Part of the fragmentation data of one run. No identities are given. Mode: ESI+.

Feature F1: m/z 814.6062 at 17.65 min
Ion m/z:
756.5997 629.5053 814.6102 673.5840 183.9570 628.5182 502.2626 755.3947 796.5662 627.4957 797.6008 674.5538 503.3139
intensity:
100 46 16 15 11 10 10 9 9 9 7 7 5

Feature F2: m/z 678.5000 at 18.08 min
Ion m/z:
537.4787 536.4767 535.4722 184.0735 133.0862 291.2323 247.2059 283.2638 109.1013 209.1903 95.0854 210.1933
intensity:
100 14 10 9 7 6 5 4 4 4 4 4

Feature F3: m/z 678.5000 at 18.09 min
Ion m/z:
537.3734 536.4266 535.4147 661.3671
intensity:
100 15 12 5

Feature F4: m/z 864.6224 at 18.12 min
Ion m/z:
806.5296 846.6324 522.4618 521.4762 520.5321
intensity:
100 54 12 7 4

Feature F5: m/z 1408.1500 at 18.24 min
Ion m/z:
704.5540 703.5994 887.6158 886.6364 705.5323 888.5994 718.5730 686.5691
intensity:
100 87 72 50 22 19 4 3

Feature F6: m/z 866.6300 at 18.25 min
Ion m/z:
808.5164 807.4807 828.5541 848.7634 829.5717 849.4514
intensity:
100 21 10 7 7 3

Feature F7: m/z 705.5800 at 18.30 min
Ion m/z:
184.0736 185.0772 186.0779
intensity:
100 26 10

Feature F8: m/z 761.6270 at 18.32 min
Ion m/z:
184.0735 578.5687 444.2164 478.3339 682.4501 526.3273 502.5004 185.0789 629.1938 638.0340 313.3463 417.8726 172.8358 123.1436
intensity:
100 15 11 9 8 6 6 5 5 5 4 4 4 4

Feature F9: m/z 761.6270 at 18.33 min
Ion m/z:
702.5963 634.0326 743.6826 610.1001 184.1002 732.5567 478.3408 703.6344 701.8536 744.6418 502.4075 463.1072 599.5167 622.0855 521.6772 526.3887 523.2588 719.8968 334.3115 742.8502 638.3247 600.6952 725.8077 547.4260 625.1511 621.0285 548.3385 577.8776 729.5597 504.2781 604.4238 581.2117 578.5958 221.2689 476.3701 647.5377
intensity:
100 39 33 26 26 25 24 20 18 18 17 17 16 14 12 12 9 8 8 8 7 7 7 7 6 5 5 5 5 5 5 5 4 4 4 4

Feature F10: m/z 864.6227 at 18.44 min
Ion m/z:
733.5459 732.5880 806.5452 804.5527 805.5001 846.6922 679.5845
intensity:
100 23 20 7 5 4 3

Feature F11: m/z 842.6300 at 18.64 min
Ion m/z:
621.4862 184.0734 146.9819 820.5185 526.3294 599.5048 745.4783 478.3317 761.4482 313.2745 282.0408 624.3025 565.2231 622.4906 154.0152 124.9993 272.1122 167.9921 99.9055 806.6144 299.8783 534.5658 215.1452 144.9898 558.7852 342.3117
intensity:
100 51 43 38 36 30 29 27 23 15 15 14 10 9 6 6 5 5 5 5 5 5 5 5 5 5

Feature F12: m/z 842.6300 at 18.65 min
Ion m/z:
804.4659 784.4879 805.5261 783.5654
intensity:
100 85 24 13

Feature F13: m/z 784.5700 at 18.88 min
Ion m/z:
183.9793 184.9800 724.3981 725.4609 186.0264
intensity:
100 19 12 4 4

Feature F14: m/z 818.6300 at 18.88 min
Ion m/z:
184.0736 575.5046 146.9820 597.4866 502.3295 478.3301 796.5176 737.4428 600.3007 721.4733 125.0000 780.5668
intensity:
100 16 15 10 8 8 8 5 4 4 4 4

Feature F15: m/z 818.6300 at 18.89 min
Ion m/z:
780.4763 760.5936 781.5580 184.0511 759.4947
intensity:
100 49 29 15 10

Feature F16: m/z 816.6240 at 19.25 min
Ion m/z:
184.0199 758.6007 674.8425 550.4321 757.6431 675.5475 799.4980 504.3770 816.6356 502.2775 526.2299 506.4365 780.5244 784.3809 676.3882 798.6591 503.3251
intensity:
100 61 18 13 12 12 9 8 7 7 6 5 4 4 4 4 3

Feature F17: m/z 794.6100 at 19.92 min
Ion m/z:
184.0245 735.4852 611.4860 734.6729 184.9330
intensity:
100 88 20 7 5

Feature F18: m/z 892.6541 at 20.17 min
Ion m/z:
834.5150 833.4758 490.3384 611.4686
intensity:
100 22 16 5

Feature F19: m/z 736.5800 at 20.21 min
Ion m/z:
184.0736 185.0772 186.0779
intensity:
100 25 10

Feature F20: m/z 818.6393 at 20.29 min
Ion m/z:
760.4897 759.4867 183.9591 689.9673 675.6358 758.5020 676.8082 504.3026 800.6125 478.2840 526.3055 506.2931 788.5322
intensity:
100 51 39 11 10 9 7 7 5 4 4 3 3

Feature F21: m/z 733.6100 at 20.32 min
Ion m/z:
184.0735 185.0771 186.0777
intensity:
100 25 11

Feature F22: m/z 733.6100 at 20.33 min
Ion m/z:
183.9778 184.9585 715.4656 185.9351
intensity:
100 31 16 11

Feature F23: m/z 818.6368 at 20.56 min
Ion m/z:
184.0734 504.3429 506.3593 526.3298 505.3503 527.3328 507.3552 210.0325 104.1070 535.2387
intensity:
100 20 13 12 9 6 4 4 4 3

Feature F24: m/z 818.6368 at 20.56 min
Ion m/z:
760.5478 677.0911 675.9883 504.3817 506.2872 759.6321 526.2615 184.0650 665.8008 505.3999 690.5148 507.3715 527.3721 689.7747 666.6867 628.5131 604.6461 529.3096
intensity:
100 55 46 24 23 19 14 13 11 11 6 6 6 5 4 3 3 3

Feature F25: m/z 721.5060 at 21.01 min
Ion m/z:
661.5745 703.6965 580.4345 283.3013 578.4316 663.6761 690.6998 704.7255 597.6002 579.4839 596.7044 483.2267 633.7922 407.2903 314.2733 345.3481 662.5813 620.7119 598.4674 278.3177 684.6926 294.7166 686.3759 484.5075 281.3127 575.7523 631.1371 634.6898 207.2362 531.6099 554.7235 456.4177 606.9478 659.8001 191.0676 664.5560
intensity:
100 94 92 46 43 38 37 36 36 29 27 27 27 18 17 17 15 15 15 13 13 13 12 12 10 10 9 9 8 8 8 5 5 5 5 3

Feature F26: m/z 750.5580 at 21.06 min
Ion m/z:
551.3290 146.9819 495.2656 607.3922 184.0734 626.5201 604.5389 387.2894 663.4545 625.5173 603.5375 185.0771 361.2739 95.0856 439.2054 364.2599 359.2575
intensity:
100 86 65 59 30 28 22 17 13 11 8 7 6 5 4 4 4

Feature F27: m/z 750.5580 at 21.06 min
Ion m/z:
663.4128 625.5142 626.5028 607.3433 364.2619 390.2741 392.2912 184.0149 387.3065 732.6556
intensity:
100 69 55 12 11 8 5 4 4 3

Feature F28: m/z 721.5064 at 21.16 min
Ion m/z:
184.0736 185.0772 186.0778
intensity:
100 25 14

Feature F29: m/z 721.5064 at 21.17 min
Ion m/z:
184.0308 184.9808 185.9847 479.3287 506.3742 597.6415 703.5563 596.9777 480.4435 702.7115 578.7921 655.4268 424.7090 634.5435 502.2363 605.5020
intensity:
100 27 26 12 12 11 11 8 8 6 6 4 4 3 3 3

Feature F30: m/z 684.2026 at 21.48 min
Ion m/z:
341.0184 355.0706 359.0288 221.0848 429.0892 149.0451 225.0434 281.0515 400.9853 207.0328 147.0659 266.9995 285.0100 299.0619 239.0952 475.0039 223.0639
intensity:
100 54 43 42 34 19 18 18 14 12 12 12 11 8 7 7 5

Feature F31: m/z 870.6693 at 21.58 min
Ion m/z:
811.4902 812.5032 490.2397 810.5171 687.4808 852.6285 464.2444 853.5663 491.3177 589.5145 824.3440 769.5356 506.3091 834.4861 751.4186 808.6919 465.2867 825.6271 574.3676 514.2719 768.6871 841.1551 850.5616 563.4310
intensity:
100 85 30 18 14 12 10 7 6 6 6 6 6 5 4 4 4 4 4 4 4 3 3 3

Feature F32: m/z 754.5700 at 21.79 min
Ion m/z:
393.2590 392.2715 394.2528 362.2573 736.5445 361.2542 363.2438 735.5690 613.5876 695.5057
intensity:
100 65 50 29 29 17 16 7 5 3

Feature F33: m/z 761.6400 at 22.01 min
Ion m/z:
184.0425 185.0414 743.6389 186.0413
intensity:
100 27 18 9

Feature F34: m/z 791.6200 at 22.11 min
Ion m/z:
184.0736 185.0771 186.0779 124.9999
intensity:
100 30 18 3

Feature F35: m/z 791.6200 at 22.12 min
Ion m/z:
184.0100 185.0209 186.0037 761.9592
intensity:
100 31 15 5

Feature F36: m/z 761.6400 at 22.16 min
Ion m/z:
183.9886 184.9769 743.6821 186.0094 742.9811
intensity:
100 32 15 9 5

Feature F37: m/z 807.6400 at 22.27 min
Ion m/z:
624.5698 748.5630 807.6364 625.5744 749.5679 146.9822
intensity:
100 86 17 15 14 9

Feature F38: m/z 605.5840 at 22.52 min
Ion m/z:
588.3992 570.4509 299.1877 346.2563 569.5828 345.2880 300.1807 586.5944
intensity:
100 100 87 79 6 5 4 4

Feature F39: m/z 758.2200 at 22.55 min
Ion m/z:
184.0737 281.0515 341.0184 415.0373 355.0706 299.0622 221.0848 149.0452 429.0891 359.0289 147.0659 225.0434 503.1088 207.0327 239.0955 326.9662 475.0049 295.1029
intensity:
100 58 36 34 27 24 23 19 16 16 12 8 6 6 5 4 4 3

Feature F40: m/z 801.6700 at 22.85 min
Ion m/z:
183.9809 782.5693 184.9540 783.6238
intensity:
100 18 17 9

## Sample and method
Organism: Homo sapiens
Acquired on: LTQ Velos ETD
Method: LC-MS/MS lipidomics positive mode
Clinical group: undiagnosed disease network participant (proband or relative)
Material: blood plasma
Data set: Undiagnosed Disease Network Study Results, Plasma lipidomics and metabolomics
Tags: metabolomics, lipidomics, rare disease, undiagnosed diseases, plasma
